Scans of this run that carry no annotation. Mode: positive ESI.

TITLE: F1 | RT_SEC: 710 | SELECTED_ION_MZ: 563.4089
Peak m/z | Int.
:--- | :---
561.408 | 17
413.224 | 8
383.209 | 9
311.185 | 10
297.276 | 33
280.265 | 18
279.267 | 100
241.116 | 9
213.042 | 8
211.080 | 8
209.085 | 24
197.082 | 8
187.045 | 13
185.045 | 18
183.035 | 8
173.008 | 10
159.075 | 10
157.016 | 9
//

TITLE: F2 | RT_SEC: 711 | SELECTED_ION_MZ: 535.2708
Peak m/z | Int.
:--- | :---
535.269 | 100
517.264 | 2
509.283 | 5
508.276 | 4
507.272 | 13
506.237 | 2
476.312 | 2
463.285 | 3
461.232 | 2
449.234 | 2
448.219 | 2
447.215 | 7
436.254 | 2
435.254 | 8
434.245 | 3
433.213 | 2
321.141 | 2
298.086 | 2
//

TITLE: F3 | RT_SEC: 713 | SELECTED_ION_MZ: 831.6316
Peak m/z | Int.
:--- | :---
449.316 | 4
448.311 | 28
447.308 | 100
408.317 | 5
407.313 | 20
387.288 | 3
//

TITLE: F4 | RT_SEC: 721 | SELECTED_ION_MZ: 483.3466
Peak m/z | Int.
:--- | :---
483.343 | 100
481.372 | 14
401.349 | 3
353.213 | 3
339.218 | 3
321.965 | 3
321.208 | 3
227.106 | 4
223.102 | 3
209.082 | 5
188.046 | 3
188.000 | 3
177.942 | 3
158.001 | 4
149.134 | 4
135.100 | 3
128.965 | 4
91.053 | 3
//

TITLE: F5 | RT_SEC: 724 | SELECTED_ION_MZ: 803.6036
Peak m/z | Int.
:--- | :---
644.451 | 3
424.327 | 2
423.328 | 6
423.291 | 9
422.295 | 15
421.290 | 62
419.264 | 3
407.303 | 4
406.300 | 29
405.297 | 100
361.271 | 7
313.272 | 2
301.247 | 3
301.213 | 2
285.244 | 6
278.247 | 4
184.071 | 3
//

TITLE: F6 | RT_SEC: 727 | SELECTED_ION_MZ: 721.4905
Peak m/z | Int.
:--- | :---
439.230 | 68
379.212 | 100
361.205 | 42
339.199 | 32
337.203 | 51
305.284 | 34
237.115 | 42
225.041 | 46
223.099 | 32
215.056 | 44
211.064 | 38
211.030 | 31
201.041 | 59
199.039 | 38
197.048 | 55
187.027 | 77
183.031 | 63
181.052 | 31
//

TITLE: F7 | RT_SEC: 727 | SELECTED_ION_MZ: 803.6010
Peak m/z | Int.
:--- | :---
423.296 | 3
422.295 | 27
421.293 | 100
407.301 | 4
406.301 | 24
405.297 | 95
361.272 | 4
//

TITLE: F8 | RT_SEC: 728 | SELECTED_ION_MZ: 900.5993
Peak m/z | Int.
:--- | :---
882.588 | 8
866.582 | 16
865.579 | 43
864.575 | 59
712.538 | 10
711.533 | 13
509.311 | 34
508.304 | 100
493.316 | 11
492.309 | 44
358.283 | 9
357.278 | 34
356.264 | 29
355.263 | 88
339.267 | 29
337.251 | 28
310.261 | 12
309.257 | 36
//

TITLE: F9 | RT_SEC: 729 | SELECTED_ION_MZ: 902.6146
Peak m/z | Int.
:--- | :---
884.606 | 3
866.585 | 3
864.570 | 6
509.312 | 3
508.302 | 7
494.318 | 7
493.315 | 30
492.312 | 100
405.297 | 5
358.289 | 3
357.279 | 10
355.265 | 9
340.275 | 3
339.267 | 16
309.260 | 3
236.091 | 4
215.181 | 3
201.164 | 3
//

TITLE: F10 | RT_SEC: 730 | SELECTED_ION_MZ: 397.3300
Peak m/z | Int.
:--- | :---
397.328 | 100
379.311 | 7
328.814 | 7
323.294 | 7
261.256 | 10
237.105 | 7
207.028 | 7
195.068 | 8
187.029 | 9
183.033 | 7
149.990 | 8
149.012 | 7
147.116 | 8
121.102 | 7
115.961 | 8
93.071 | 15
87.045 | 7
86.096 | 11
//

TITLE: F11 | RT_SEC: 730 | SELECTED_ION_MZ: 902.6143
Peak m/z | Int.
:--- | :---
884.612 | 3
865.573 | 3
864.573 | 2
849.583 | 2
508.301 | 4
494.320 | 6
493.312 | 35
492.310 | 100
492.223 | 4
357.280 | 13
355.265 | 3
340.265 | 4
339.268 | 15
321.255 | 5
236.092 | 5
201.164 | 2
//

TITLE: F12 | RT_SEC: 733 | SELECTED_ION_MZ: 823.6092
Peak m/z | Int.
:--- | :---
821.569 | 8
788.587 | 10
787.575 | 17
769.595 | 8
431.318 | 13
415.321 | 14
414.313 | 26
413.306 | 74
396.296 | 32
395.295 | 100
377.280 | 9
361.269 | 7
358.284 | 14
357.282 | 26
261.191 | 6
253.198 | 8
143.104 | 6
125.023 | 10
//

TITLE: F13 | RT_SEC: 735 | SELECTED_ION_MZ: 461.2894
Peak m/z | Int.
:--- | :---
461.288 | 18
414.348 | 4
401.263 | 9
231.138 | 3
205.120 | 8
203.143 | 3
203.105 | 3
177.089 | 3
166.094 | 10
165.092 | 100
164.082 | 5
163.109 | 4
149.096 | 4
137.095 | 6
135.120 | 3
121.100 | 4
109.101 | 3
107.086 | 3
//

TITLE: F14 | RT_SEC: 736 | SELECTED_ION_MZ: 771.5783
Peak m/z | Int.
:--- | :---
769.566 | 7
475.254 | 7
403.324 | 17
403.291 | 8
402.282 | 10
402.267 | 9
401.268 | 70
394.297 | 19
393.300 | 100
358.279 | 18
357.281 | 30
306.249 | 6
238.090 | 6
193.151 | 6
184.074 | 24
169.035 | 6
147.115 | 6
97.060 | 6
//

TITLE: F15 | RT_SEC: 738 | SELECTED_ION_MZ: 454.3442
Peak m/z | Int.
:--- | :---
454.342 | 100
437.336 | 4
306.282 | 4
305.284 | 21
281.136 | 3
229.125 | 3
224.096 | 3
221.117 | 3
213.090 | 7
205.161 | 3
201.162 | 5
189.167 | 4
175.150 | 4
173.012 | 3
172.051 | 25
161.129 | 4
147.115 | 3
145.104 | 4
//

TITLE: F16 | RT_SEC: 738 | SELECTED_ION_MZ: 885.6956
Peak m/z | Int.
:--- | :---
885.686 | 11
456.349 | 5
455.346 | 33
454.342 | 100
//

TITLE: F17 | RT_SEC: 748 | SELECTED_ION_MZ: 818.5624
Peak m/z | Int.
:--- | :---
818.566 | 6
815.547 | 12
659.478 | 12
658.478 | 16
640.465 | 12
437.189 | 13
434.267 | 8
423.324 | 10
422.317 | 11
404.317 | 9
360.227 | 7
300.261 | 15
299.257 | 100
280.261 | 13
263.259 | 8
262.254 | 11
199.070 | 8
184.076 | 23
//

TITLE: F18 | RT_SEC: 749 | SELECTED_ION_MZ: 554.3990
Peak m/z | Int.
:--- | :---
554.391 | 100
552.382 | 10
392.325 | 27
391.315 | 97
366.215 | 8
291.216 | 9
224.063 | 9
220.173 | 12
207.211 | 12
195.059 | 9
189.124 | 11
189.104 | 11
174.991 | 10
165.088 | 23
161.129 | 13
152.978 | 9
123.039 | 8
100.079 | 11
//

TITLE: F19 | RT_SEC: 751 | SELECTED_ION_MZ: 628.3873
Peak m/z | Int.
:--- | :---
628.389 | 35
625.037 | 18
610.388 | 6
561.330 | 7
560.342 | 8
542.319 | 7
526.349 | 5
480.990 | 5
348.249 | 5
319.153 | 5
268.057 | 5
251.119 | 9
250.112 | 62
196.065 | 8
194.050 | 38
183.048 | 10
182.049 | 100
95.085 | 5
//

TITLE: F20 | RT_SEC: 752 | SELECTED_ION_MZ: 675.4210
Peak m/z | Int.
:--- | :---
675.419 | 100
673.493 | 9
673.423 | 6
616.403 | 6
615.409 | 20
433.951 | 5
349.274 | 7
334.314 | 5
319.208 | 6
315.205 | 5
310.124 | 6
245.152 | 5
242.064 | 4
237.111 | 6
233.198 | 5
215.017 | 5
164.978 | 5
137.059 | 5
//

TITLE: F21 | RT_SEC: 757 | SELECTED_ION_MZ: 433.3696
Peak m/z | Int.
:--- | :---
414.345 | 2
375.195 | 3
205.118 | 9
203.112 | 2
191.110 | 14
177.094 | 4
152.080 | 16
151.075 | 100
150.067 | 9
123.080 | 3
//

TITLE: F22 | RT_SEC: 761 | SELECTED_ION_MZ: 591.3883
Peak m/z | Int.
:--- | :---
573.373 | 12
471.352 | 32
470.342 | 86
423.311 | 15
309.078 | 7
308.076 | 11
307.263 | 7
307.077 | 79
234.057 | 9
219.064 | 7
207.067 | 19
206.064 | 100
204.048 | 30
184.075 | 19
142.936 | 7
125.003 | 8
124.008 | 7
104.105 | 22
//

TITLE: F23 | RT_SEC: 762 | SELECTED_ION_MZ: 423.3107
Peak m/z | Int.
:--- | :---
423.307 | 11
421.318 | 29
420.310 | 13
403.301 | 8
402.298 | 8
234.114 | 6
221.104 | 5
206.086 | 6
155.051 | 6
154.048 | 11
138.053 | 7
137.043 | 16
136.038 | 100
111.064 | 6
110.108 | 6
110.064 | 6
109.048 | 8
108.046 | 23
//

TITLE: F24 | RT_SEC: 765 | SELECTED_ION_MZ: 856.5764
Peak m/z | Int.
:--- | :---
697.499 | 18
696.492 | 45
679.488 | 7
678.483 | 16
455.309 | 22
434.265 | 9
423.334 | 11
422.328 | 38
405.314 | 10
404.311 | 10
404.286 | 5
360.225 | 18
338.279 | 28
338.239 | 6
337.274 | 100
280.262 | 33
263.253 | 11
262.253 | 30
//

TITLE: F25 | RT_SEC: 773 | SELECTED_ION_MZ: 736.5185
Peak m/z | Int.
:--- | :---
734.456 | 9
592.436 | 7
415.302 | 20
414.301 | 42
375.072 | 8
347.258 | 8
339.269 | 20
326.141 | 8
321.257 | 12
305.213 | 20
305.176 | 8
201.163 | 22
175.145 | 12
161.138 | 7
158.082 | 8
150.099 | 12
149.134 | 8
149.098 | 100
//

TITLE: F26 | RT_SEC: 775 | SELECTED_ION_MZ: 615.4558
Peak m/z | Int.
:--- | :---
615.458 | 100
613.434 | 7
599.485 | 6
337.246 | 7
336.221 | 13
335.217 | 47
317.204 | 8
299.261 | 9
297.178 | 6
255.154 | 7
249.192 | 6
225.110 | 7
207.175 | 10
167.142 | 8
151.113 | 8
147.115 | 7
147.076 | 8
111.079 | 6
//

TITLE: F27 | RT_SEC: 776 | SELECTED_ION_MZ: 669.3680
Peak m/z | Int.
:--- | :---
669.370 | 6
622.029 | 6
496.472 | 5
442.449 | 5
366.093 | 6
364.105 | 5
351.168 | 6
346.083 | 13
318.057 | 14
307.283 | 13
307.162 | 5
306.281 | 100
288.023 | 6
287.027 | 8
286.024 | 20
262.820 | 5
213.967 | 5
193.099 | 5
//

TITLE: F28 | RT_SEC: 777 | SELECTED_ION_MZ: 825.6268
Peak m/z | Int.
:--- | :---
771.608 | 2
415.323 | 3
399.319 | 4
398.312 | 30
397.311 | 100
380.309 | 2
379.298 | 2
358.283 | 3
357.278 | 15
289.215 | 5
287.206 | 3
255.213 | 3
213.166 | 3
201.162 | 4
159.119 | 3
145.101 | 3
//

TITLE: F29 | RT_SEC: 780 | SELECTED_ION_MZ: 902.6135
Peak m/z | Int.
:--- | :---
902.608 | 3
884.605 | 3
867.594 | 3
866.589 | 3
849.586 | 2
848.577 | 4
510.323 | 6
494.316 | 6
493.315 | 34
492.310 | 100
358.283 | 2
357.278 | 8
340.273 | 3
339.269 | 14
321.258 | 4
236.093 | 2
//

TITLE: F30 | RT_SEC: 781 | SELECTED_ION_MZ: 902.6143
Peak m/z | Int.
:--- | :---
902.609 | 3
884.599 | 3
866.591 | 4
849.586 | 2
848.579 | 4
510.320 | 5
494.316 | 6
493.314 | 33
492.310 | 100
357.279 | 9
340.271 | 4
339.268 | 15
321.258 | 5
236.093 | 2
215.179 | 2
//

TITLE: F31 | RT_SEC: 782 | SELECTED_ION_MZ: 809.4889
Peak m/z | Int.
:--- | :---
667.391 | 5
666.377 | 6
587.277 | 5
586.275 | 10
501.317 | 6
487.300 | 9
462.203 | 6
461.197 | 5
397.320 | 6
303.169 | 27
297.127 | 5
285.123 | 9
283.112 | 4
211.132 | 5
185.075 | 7
184.074 | 100
181.105 | 7
180.101 | 43
//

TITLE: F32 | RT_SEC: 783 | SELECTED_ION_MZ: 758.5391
Peak m/z | Int.
:--- | :---
758.542 | 11
756.577 | 5
756.465 | 3
755.557 | 5
461.271 | 4
380.311 | 5
365.288 | 4
363.308 | 18
362.304 | 100
361.235 | 4
339.262 | 4
304.260 | 4
300.261 | 6
299.258 | 14
233.174 | 4
185.074 | 6
184.074 | 49
142.089 | 13
//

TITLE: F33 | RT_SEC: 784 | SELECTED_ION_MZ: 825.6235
Peak m/z | Int.
:--- | :---
753.581 | 3
437.186 | 3
415.321 | 3
399.315 | 4
398.315 | 28
397.309 | 100
379.299 | 3
358.281 | 5
357.279 | 16
287.200 | 3
241.195 | 3
213.166 | 2
//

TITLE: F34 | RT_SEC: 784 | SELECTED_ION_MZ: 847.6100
Peak m/z | Int.
:--- | :---
847.607 | 100
845.587 | 4
470.760 | 2
463.307 | 11
459.350 | 2
456.314 | 2
455.330 | 4
421.215 | 2
414.234 | 2
403.276 | 4
397.307 | 2
376.105 | 2
362.309 | 2
338.355 | 2
314.273 | 2
310.307 | 3
269.142 | 2
242.200 | 2
//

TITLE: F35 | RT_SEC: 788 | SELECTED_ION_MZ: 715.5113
Peak m/z | Int.
:--- | :---
715.514 | 95
713.535 | 38
437.289 | 16
436.276 | 21
435.271 | 100
434.260 | 9
433.258 | 8
417.262 | 9
413.268 | 14
375.249 | 17
368.321 | 35
367.320 | 43
357.238 | 8
341.168 | 9
340.164 | 57
271.096 | 22
218.054 | 12
217.042 | 11
//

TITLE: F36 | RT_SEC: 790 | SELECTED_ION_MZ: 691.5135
Peak m/z | Int.
:--- | :---
691.510 | 100
689.485 | 11
689.384 | 2
688.527 | 3
410.261 | 5
409.257 | 28
395.261 | 2
359.243 | 2
355.264 | 4
354.229 | 4
353.229 | 13
341.231 | 2
339.286 | 4
333.197 | 2
269.135 | 3
229.125 | 2
201.160 | 2
135.116 | 2
//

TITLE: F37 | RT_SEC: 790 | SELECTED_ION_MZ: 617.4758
Peak m/z | Int.
:--- | :---
617.475 | 100
615.456 | 47
615.385 | 6
614.436 | 4
558.017 | 15
540.004 | 46
477.989 | 17
475.994 | 13
457.980 | 5
455.991 | 9
415.983 | 7
413.976 | 8
393.972 | 14
337.234 | 20
335.217 | 27
289.944 | 5
269.941 | 4
199.019 | 6
//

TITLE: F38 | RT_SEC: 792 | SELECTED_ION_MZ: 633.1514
Peak m/z | Int.
:--- | :---
633.149 | 100
631.477 | 5
361.031 | 3
360.029 | 3
358.069 | 5
357.062 | 8
356.076 | 4
355.070 | 6
301.061 | 5
300.060 | 3
299.062 | 6
287.014 | 3
285.011 | 5
227.031 | 3
226.046 | 4
225.045 | 7
224.066 | 3
223.064 | 4
//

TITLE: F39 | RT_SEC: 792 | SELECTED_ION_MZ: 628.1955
Peak m/z | Int.
:--- | :---
429.085 | 7
371.100 | 25
359.028 | 26
357.069 | 19
356.073 | 42
355.070 | 100
341.019 | 7
303.019 | 7
301.060 | 11
300.063 | 24
299.061 | 61
286.010 | 15
285.011 | 53
281.051 | 12
266.999 | 10
225.043 | 42
224.066 | 10
223.065 | 53
//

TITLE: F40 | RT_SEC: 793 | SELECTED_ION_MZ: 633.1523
Peak m/z | Int.
:--- | :---
633.148 | 100
361.022 | 3
358.067 | 3
357.070 | 8
356.069 | 7
355.073 | 4
301.062 | 7
300.060 | 3
299.059 | 3
287.005 | 4
286.006 | 2
285.012 | 4
227.042 | 3
226.061 | 2
225.055 | 4
224.065 | 3
223.065 | 3
167.056 | 2
//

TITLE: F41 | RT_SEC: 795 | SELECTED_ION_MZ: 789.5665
Peak m/z | Int.
:--- | :---
789.562 | 100
433.293 | 1
416.286 | 1
415.282 | 5
398.274 | 1
397.272 | 6
362.302 | 1
359.292 | 1
358.287 | 1
357.277 | 2
323.153 | 1
184.074 | 2
//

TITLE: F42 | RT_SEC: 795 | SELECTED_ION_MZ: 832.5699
Peak m/z | Int.
:--- | :---
832.570 | 6
673.499 | 13
672.493 | 32
655.485 | 5
654.482 | 11
520.301 | 3
434.267 | 7
423.330 | 7
422.327 | 25
404.314 | 10
361.232 | 5
360.232 | 21
314.279 | 13
313.274 | 100
281.267 | 4
280.264 | 19
263.254 | 5
262.252 | 24
//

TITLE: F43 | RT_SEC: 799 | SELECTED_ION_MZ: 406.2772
Peak m/z | Int.
:--- | :---
406.278 | 34
404.292 | 6
367.217 | 6
364.230 | 6
232.186 | 7
195.067 | 9
189.005 | 17
185.016 | 12
171.036 | 6
170.993 | 7
163.072 | 6
157.904 | 7
154.024 | 7
153.993 | 6
149.015 | 7
126.036 | 100
99.027 | 14
98.008 | 8
//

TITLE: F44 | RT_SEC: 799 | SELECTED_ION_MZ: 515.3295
Peak m/z | Int.
:--- | :---
515.323 | 12
513.497 | 8
513.344 | 30
460.275 | 9
459.263 | 18
405.212 | 8
404.201 | 19
403.203 | 100
348.144 | 9
347.141 | 90
291.077 | 51
283.263 | 8
263.162 | 13
256.263 | 16
215.052 | 9
197.039 | 15
171.115 | 7
142.938 | 12
//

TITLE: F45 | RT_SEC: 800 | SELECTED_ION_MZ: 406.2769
Peak m/z | Int.
:--- | :---
406.277 | 32
203.021 | 7
199.028 | 7
189.007 | 12
185.012 | 6
181.058 | 5
179.106 | 14
174.987 | 11
171.001 | 10
168.982 | 7
167.033 | 5
149.010 | 7
134.104 | 8
133.104 | 7
128.033 | 8
127.040 | 12
126.037 | 100
119.085 | 8
//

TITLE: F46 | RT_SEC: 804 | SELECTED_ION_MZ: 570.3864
Peak m/z | Int.
:--- | :---
570.384 | 26
568.569 | 3
515.328 | 10
514.323 | 24
503.328 | 6
502.319 | 17
311.296 | 4
284.297 | 5
251.115 | 7
250.112 | 39
196.066 | 31
195.053 | 2
194.050 | 25
184.045 | 4
183.052 | 6
182.050 | 100
135.114 | 2
109.102 | 3
//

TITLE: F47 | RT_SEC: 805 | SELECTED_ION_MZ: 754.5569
Peak m/z | Int.
:--- | :---
754.560 | 100
752.544 | 10
751.516 | 11
751.479 | 6
739.573 | 7
737.565 | 10
736.546 | 13
733.595 | 8
480.321 | 7
461.282 | 6
436.286 | 7
359.285 | 7
358.288 | 7
357.250 | 8
223.092 | 6
184.074 | 6
139.082 | 7
137.097 | 6
//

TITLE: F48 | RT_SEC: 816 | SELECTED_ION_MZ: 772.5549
Peak m/z | Int.
:--- | :---
772.553 | 11
770.524 | 3
754.530 | 4
712.580 | 4
460.272 | 4
365.322 | 3
363.307 | 30
362.306 | 100
358.277 | 4
336.291 | 6
314.278 | 10
313.272 | 31
301.252 | 4
255.214 | 7
197.137 | 4
184.072 | 20
165.092 | 4
142.085 | 19
//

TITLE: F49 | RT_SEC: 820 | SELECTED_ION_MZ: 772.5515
Peak m/z | Int.
:--- | :---
772.547 | 5
460.286 | 4
380.314 | 4
364.310 | 4
363.308 | 26
362.306 | 100
314.278 | 4
313.275 | 29
184.073 | 4
142.086 | 7
//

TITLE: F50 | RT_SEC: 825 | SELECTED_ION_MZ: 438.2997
Peak m/z | Int.
:--- | :---
438.306 | 44
422.296 | 8
421.291 | 33
420.292 | 100
308.164 | 7
281.138 | 7
259.126 | 6
253.107 | 8
216.066 | 26
212.078 | 7
204.070 | 8
201.078 | 6
200.073 | 23
198.056 | 33
187.057 | 9
186.054 | 14
172.078 | 11
109.064 | 6
//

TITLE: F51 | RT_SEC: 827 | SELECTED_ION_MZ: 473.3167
Peak m/z | Int.
:--- | :---
471.340 | 8
418.261 | 18
417.255 | 17
363.202 | 12
363.177 | 6
362.197 | 24
361.191 | 92
361.145 | 10
335.122 | 6
306.135 | 16
305.128 | 100
305.081 | 6
249.065 | 21
190.153 | 8
147.119 | 9
123.113 | 8
110.066 | 6
109.108 | 6
//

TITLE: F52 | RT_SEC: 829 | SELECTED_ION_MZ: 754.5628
Peak m/z | Int.
:--- | :---
754.560 | 100
752.524 | 3
751.539 | 6
737.550 | 3
736.560 | 3
617.480 | 3
591.474 | 3
455.304 | 4
454.288 | 4
381.198 | 3
342.289 | 3
323.255 | 4
235.146 | 3
184.074 | 7
139.078 | 3
129.085 | 3
109.105 | 3
96.917 | 3
//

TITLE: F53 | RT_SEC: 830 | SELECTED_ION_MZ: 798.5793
Peak m/z | Int.
:--- | :---
540.532 | 7
539.520 | 26
538.520 | 73
538.460 | 7
380.319 | 9
365.168 | 7
364.316 | 9
363.307 | 37
362.306 | 100
362.246 | 6
340.291 | 6
339.293 | 18
338.272 | 6
337.277 | 14
326.304 | 6
312.295 | 9
184.075 | 35
142.088 | 10
//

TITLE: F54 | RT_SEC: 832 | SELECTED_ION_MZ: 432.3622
Peak m/z | Int.
:--- | :---
217.119 | 3
205.120 | 7
203.112 | 5
192.111 | 14
191.107 | 100
190.096 | 4
189.092 | 16
177.093 | 6
175.076 | 3
173.096 | 6
165.089 | 6
164.084 | 25
163.112 | 4
163.075 | 3
152.082 | 12
151.076 | 44
137.061 | 3
135.078 | 8
//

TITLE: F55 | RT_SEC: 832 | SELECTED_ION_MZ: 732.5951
Peak m/z | Int.
:--- | :---
415.305 | 35
414.301 | 100
340.274 | 12
339.270 | 44
322.262 | 11
321.261 | 16
304.192 | 10
252.161 | 10
229.195 | 8
229.161 | 11
217.159 | 9
215.180 | 15
211.150 | 9
203.182 | 7
201.163 | 9
177.130 | 7
149.133 | 8
121.099 | 10
//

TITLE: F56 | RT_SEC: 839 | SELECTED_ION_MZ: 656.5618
Peak m/z | Int.
:--- | :---
656.558 | 100
639.529 | 6
638.548 | 6
627.488 | 3
527.492 | 4
395.682 | 4
391.201 | 4
375.256 | 6
300.241 | 4
283.282 | 10
282.279 | 37
264.268 | 7
189.156 | 3
181.120 | 3
179.151 | 4
173.136 | 4
147.116 | 4
107.083 | 4
//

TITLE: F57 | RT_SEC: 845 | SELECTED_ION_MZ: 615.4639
Peak m/z | Int.
:--- | :---
615.459 | 40
612.442 | 7
365.185 | 7
357.194 | 7
339.247 | 10
337.229 | 14
336.225 | 19
335.219 | 100
317.202 | 8
309.129 | 7
285.150 | 8
258.035 | 7
257.155 | 22
245.226 | 7
215.105 | 7
195.100 | 64
195.070 | 7
125.137 | 6
//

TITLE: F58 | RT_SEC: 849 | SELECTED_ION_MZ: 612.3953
Peak m/z | Int.
:--- | :---
612.396 | 39
557.337 | 14
556.336 | 33
546.325 | 5
545.337 | 14
544.333 | 23
544.282 | 5
496.309 | 6
251.118 | 5
250.113 | 38
198.063 | 3
197.068 | 4
196.065 | 29
194.051 | 13
184.044 | 5
183.052 | 7
182.050 | 100
147.118 | 4
//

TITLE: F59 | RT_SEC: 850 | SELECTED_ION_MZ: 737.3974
Peak m/z | Int.
:--- | :---
708.368 | 3
707.370 | 9
706.368 | 15
705.367 | 34
382.325 | 3
348.080 | 4
347.093 | 3
346.085 | 10
344.288 | 3
343.282 | 21
342.280 | 100
320.059 | 2
318.052 | 17
288.024 | 5
287.027 | 2
286.027 | 16
184.072 | 3
122.060 | 4
//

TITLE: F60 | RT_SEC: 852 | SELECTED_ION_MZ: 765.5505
Peak m/z | Int.
:--- | :---
765.550 | 100
763.445 | 6
762.602 | 6
597.459 | 5
465.286 | 5
464.284 | 6
357.281 | 7
339.234 | 5
229.120 | 5
221.156 | 5
217.194 | 6
186.077 | 7
185.074 | 14
184.075 | 55
173.131 | 5
159.101 | 5
151.054 | 5
107.081 | 6
//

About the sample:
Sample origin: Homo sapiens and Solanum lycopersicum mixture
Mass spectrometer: maXis
Preparation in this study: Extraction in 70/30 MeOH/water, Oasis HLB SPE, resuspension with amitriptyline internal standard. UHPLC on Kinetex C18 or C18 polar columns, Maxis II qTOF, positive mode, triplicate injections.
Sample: serum percent: 0; material: mixture of human serum (NIST SRM 1950), human fecal extracts and tomato seedling extract; extract: 70/30 methanol/water, SPE Oasis HLB
Project: Gradient benchmark dataset for ordination methods (q-TOF data only)
Tags: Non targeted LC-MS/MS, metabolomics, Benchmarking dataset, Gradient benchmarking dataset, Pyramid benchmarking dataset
